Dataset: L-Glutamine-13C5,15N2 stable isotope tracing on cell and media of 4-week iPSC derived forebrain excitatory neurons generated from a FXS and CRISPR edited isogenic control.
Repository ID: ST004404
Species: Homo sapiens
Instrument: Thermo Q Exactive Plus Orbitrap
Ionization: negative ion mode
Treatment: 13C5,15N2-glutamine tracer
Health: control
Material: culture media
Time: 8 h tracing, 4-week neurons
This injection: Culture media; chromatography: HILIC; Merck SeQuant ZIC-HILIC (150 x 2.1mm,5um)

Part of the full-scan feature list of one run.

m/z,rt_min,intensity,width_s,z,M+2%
194.056,5.80,2.8e5,11,-,-
263.105,5.80,2.6e5,6,-,-
238.109,5.80,2.2e5,5,-,-
93.027,5.80,1.9e5,7,-,-
185.057,5.80,1.7e5,10,-,-
166.025,5.80,1.6e5,10,-,-
299.126,5.80,1.6e5,9,-,-
321.122,5.80,1.5e5,9,-,-
225.078,5.80,1.4e5,4,-,-
223.083,5.80,1.4e5,4,-,-
119.034,5.84,4.1e5,14,-,-
121.028,5.84,3.7e5,11,-,-
102.055,5.87,1.9e5,44,-,-
165.066,5.89,2.0e5,11,-,-
117.020,5.92,9.4e5,9,-,-
416.098,5.92,4.4e5,26,-,-
85.003,5.92,2.2e5,14,-,-
132.029,5.92,2.2e5,7,-,-
85.039,5.92,1.9e5,10,-,-
139.061,5.92,1.7e5,33,-,-
145.059,5.92,1.7e5,13,-,-
83.032,5.92,1.6e5,10,-,-
125.054,5.92,1.5e5,13,-,-
112.998,5.92,1.5e5,7,-,-
115.014,5.94,6.9e5,9,-,-
109.003,5.94,4.4e5,9,-,-
84.019,5.94,2.8e5,9,-,-
129.029,5.94,2.2e5,10,-,-
201.041,5.94,1.8e5,13,-,-
84.044,5.94,1.7e5,22,-,-
93.019,5.94,1.6e5,6,-,-
106.036,5.96,2.7e5,7,-,-
106.043,5.96,2.4e5,12,-,-
164.071,5.96,1.9e5,20,-,-
100.984,5.96,1.8e5,27,-,-
211.062,5.96,1.6e5,9,-,-
228.052,5.96,1.5e5,4,-,-
126.055,5.96,1.5e5,19,-,-
106.044,5.99,1.7e5,6,-,-
143.070,5.99,1.7e5,29,-,-
